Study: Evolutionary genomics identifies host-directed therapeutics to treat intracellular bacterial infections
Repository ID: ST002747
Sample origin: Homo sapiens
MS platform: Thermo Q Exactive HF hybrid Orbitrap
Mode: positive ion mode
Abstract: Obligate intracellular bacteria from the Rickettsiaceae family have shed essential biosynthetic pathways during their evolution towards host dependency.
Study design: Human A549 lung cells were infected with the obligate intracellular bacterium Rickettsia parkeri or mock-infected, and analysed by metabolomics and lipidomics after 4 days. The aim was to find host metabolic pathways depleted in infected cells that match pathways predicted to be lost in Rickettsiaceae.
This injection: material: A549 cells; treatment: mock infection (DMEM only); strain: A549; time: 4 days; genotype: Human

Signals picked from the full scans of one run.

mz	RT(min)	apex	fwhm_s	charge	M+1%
138.091	3.03	7.1e5	17	-	-
119.126	3.05	2.3e5	25	-	-
80.049	3.05	1.5e6	2	-	-
146.154	3.08	1.2e6	16	1	10
83.060	3.08	2.7e6	4	1	5
61.040	3.09	1.8e6	3	-	-
214.100	3.10	2.9e5	12	-	-
214.080	3.11	2.5e5	3	-	-
61.040	3.14	1.8e6	5	-	-
132.102	3.14	1.3e6	3	-	-
74.096	3.14	2.7e6	13	-	-
61.040	3.15	1.9e6	8	-	-
80.050	3.15	1.5e6	3	-	-
251.139	3.17	5.6e5	8	1	17
132.102	3.17	1.4e6	3	-	-
60.045	3.19	1.2e6	10	-	-
219.113	3.19	5.1e5	11	-	-
100.076	3.19	2.8e6	6	-	-
114.128	3.22	4.5e5	22	-	-
83.060	3.23	1.4e6	3	-	-
114.091	3.23	7.9e5	4	-	-
74.096	3.26	2.6e6	3	-	-
83.060	3.26	1.6e6	3	-	-
156.138	3.26	6.2e5	11	1	12
132.102	3.26	1.6e6	4	-	-
174.149	3.26	4.4e5	9	-	-
101.107	3.26	2.8e5	10	-	-
146.980	3.28	1.4e6	2	-	-
61.040	3.30	1.8e6	6	-	-
60.045	3.30	1.1e6	4	-	-
246.114	3.30	5.7e5	13	1	12
220.105	3.30	4.0e5	17	-	-
220.128	3.30	3.0e5	7	-	-
116.107	3.32	3.5e5	33	-	-
196.161	3.32	3.1e5	7	-	-
72.081	3.33	7.1e5	61	-	-
101.107	3.33	5.0e5	21	-	-
74.096	3.33	2.7e6	6	-	-
83.060	3.33	1.8e6	8	-	-
132.102	3.33	1.6e6	5	-	-
80.049	3.33	1.5e6	10	-	-
315.064	3.33	1.2e6	18	1	14
60.045	3.33	1.1e6	2	1	5
493.148	3.34	4.7e5	10	-	-
214.080	3.35	3.4e5	8	-	-
214.101	3.35	3.1e5	5	-	-
247.075	3.36	1.7e6	39	-	-
242.100	3.36	9.3e5	14	1	12
202.107	3.36	7.6e5	17	-	-
300.289	3.36	7.1e5	25	-	-
184.097	3.36	3.5e5	16	-	-
196.159	3.36	2.6e5	27	-	-
146.980	3.37	1.4e6	98	-	-
214.101	3.41	2.9e5	6	-	-
80.049	3.42	1.5e6	8	-	-
60.045	3.42	1.2e6	62	-	-
114.091	3.42	8.9e5	50	-	-
72.044	3.42	3.1e5	42	-	-
231.170	3.44	1.0e6	12	1	13
132.102	3.44	1.1e6	2	-	-
248.078	3.44	2.4e5	35	-	-
100.039	3.46	2.9e5	16	-	-
74.096	3.47	2.8e6	8	-	-
83.060	3.47	1.6e6	4	-	-
120.081	3.48	7.7e5	8	-	-
537.535	3.48	3.7e5	90	-	-
318.135	3.48	3.4e5	7	-	-
198.176	3.48	3.2e5	146	-	-
214.100	3.49	2.7e5	21	-	-
83.060	3.49	1.6e6	3	-	-
132.102	3.49	1.2e6	4	-	-
282.120	3.51	3.2e5	13	-	-
116.071	3.51	1.0e6	85	-	-
88.112	3.53	8.8e5	138	1	9
230.982	3.55	2.5e5	16	-	-
74.096	3.56	2.8e6	9	-	-
83.060	3.56	1.4e6	3	-	-
116.071	3.58	8.8e5	3	-	-
169.977	3.58	4.2e5	26	-	-
100.076	3.60	2.7e6	3	-	-
250.128	3.60	1.2e6	16	1	12
100.076	3.62	2.8e6	2	-	-
170.081	3.62	2.7e6	30	1	9
61.040	3.62	1.7e6	10	-	-
80.049	3.62	1.4e6	11	-	-
83.060	3.62	1.4e6	8	-	-
132.102	3.62	1.1e6	15	-	-
148.043	3.62	4.4e5	40	-	-
328.004	3.62	3.2e5	24	-	-
196.161	3.62	2.8e5	8	-	-
208.154	3.62	2.7e5	15	-	-
263.142	3.62	2.5e5	10	1	23
204.087	3.63	5.8e5	16	1	9
196.180	3.63	2.8e5	63	-	-
206.102	3.63	2.4e5	73	-	-
219.080	3.68	1.0e6	37	-	-
100.076	3.69	2.8e6	3	-	-
74.096	3.69	2.4e6	5	-	-
61.040	3.69	1.6e6	6	-	-
86.096	3.69	1.3e6	10	1	7
116.071	3.69	1.1e6	19	-	-
134.081	3.69	3.2e5	59	-	-
144.065	3.70	4.5e5	19	-	-
680.480	3.70	2.8e5	58	-	-
303.003	3.70	2.8e5	18	-	-
119.126	3.72	8.6e5	18	-	-
214.101	3.72	3.1e5	22	-	-
213.979	3.76	6.8e5	22	-	-
405.005	3.76	2.6e5	15	1	17
154.990	3.76	5.6e5	25	-	-
102.128	3.77	2.7e6	4	-	-
215.048	3.77	7.5e5	15	-	-
123.092	3.77	4.0e5	12	-	-
169.061	3.77	3.4e5	14	-	-
74.096	3.78	2.5e6	2	-	-
255.006	3.78	1.4e6	22	1	9
83.060	3.78	1.3e6	9	-	-
80.050	3.78	1.3e6	2	-	-
158.081	3.78	8.0e5	15	-	-
176.091	3.78	2.4e5	15	-	-
80.049	3.79	1.4e6	9	-	-
132.102	3.79	9.9e5	2	-	-
100.076	3.80	2.6e6	2	-	-
74.096	3.80	2.4e6	2	-	-
112.022	3.80	3.3e5	32	-	-
100.076	3.81	2.7e6	12	-	-
257.006	3.81	2.5e5	19	-	-
235.063	3.81	2.3e5	18	-	-
204.098	3.82	4.2e5	14	-	-
61.040	3.83	1.3e6	3	-	-
124.039	3.84	1.2e6	15	-	-
146.154	3.85	2.7e5	11	-	-
74.096	3.86	2.6e6	4	-	-
214.080	3.86	2.7e5	5	-	-
123.055	3.87	1.6e6	3	-	-
132.102	3.87	1.3e6	5	-	-
61.040	3.88	1.5e6	3	-	-
80.050	3.88	1.4e6	2	-	-
197.100	3.88	6.3e5	7	-	-
137.060	3.88	3.0e5	8	-	-
91.054	3.89	2.6e5	61	-	-
74.096	3.90	2.7e6	5	-	-
80.049	3.90	1.4e6	4	-	-
136.076	3.90	4.7e5	8	1	11
179.070	3.90	3.7e5	7	-	-
232.210	3.90	2.3e5	12	-	-
83.060	3.90	1.5e6	5	-	-
130.032	3.90	6.4e5	32	-	-
162.076	3.91	8.9e5	80	-	-
61.040	3.92	1.6e6	4	-	-
214.100	3.92	2.5e5	5	-	-
196.161	3.93	2.8e5	6	-	-
123.055	3.96	1.6e6	57	-	-
84.044	3.96	5.4e5	36	-	-
214.101	3.97	3.1e5	7	-	-
61.040	3.99	1.6e6	4	-	-
196.161	3.99	2.5e5	6	-	-
83.060	4.01	1.5e6	5	-	-
135.102	4.01	3.2e5	196	-	-
196.159	4.01	2.9e5	76	-	-
402.212	4.03	9.1e5	9	1	21
100.076	4.03	2.8e6	7	-	-
178.033	4.03	1.0e6	30	-	-
237.123	4.03	6.8e5	9	1	16
350.909	4.03	3.0e5	25	-	-
187.122	4.04	2.9e5	10	-	-
352.907	4.05	2.8e5	27	-	-
61.040	4.07	1.6e6	4	-	-
70.065	4.08	5.3e5	35	-	-
80.049	4.08	1.5e6	4	-	-
116.071	4.09	1.3e6	28	-	-
338.342	4.09	1.0e6	74	1	24
242.118	4.09	2.6e5	27	-	-
211.133	4.10	5.5e5	160	-	-
214.101	4.10	2.6e5	6	-	-
130.089	4.10	2.6e5	2	-	-
147.076	4.10	2.6e5	15	-	-
129.066	4.10	2.6e5	15	-	-
214.100	4.12	3.5e5	20	-	-
214.080	4.12	3.3e5	10	-	-
77.039	4.12	2.3e5	2	-	-
100.112	4.13	6.2e5	40	-	-
198.087	4.16	8.9e5	16	-	-
100.076	4.17	2.8e6	7	-	-
83.060	4.17	1.5e6	11	-	-
132.102	4.17	1.3e6	12	-	-
218.158	4.17	6.5e5	12	-	-
122.096	4.17	5.6e5	153	-	-
130.090	4.17	2.5e5	3	-	-
80.049	4.19	1.4e6	16	-	-
214.077	4.20	3.7e5	52	-	-
214.080	4.20	2.8e5	3	-	-
77.039	4.20	2.4e5	7	-	-
228.196	4.21	6.1e5	69	-	-
137.046	4.21	5.2e5	39	-	-
148.043	4.21	3.0e5	5	-	-
162.058	4.22	8.0e5	34	-	-
226.180	4.22	2.7e5	77	-	-
100.076	4.23	2.7e6	8	-	-
83.060	4.25	1.3e6	2	-	-
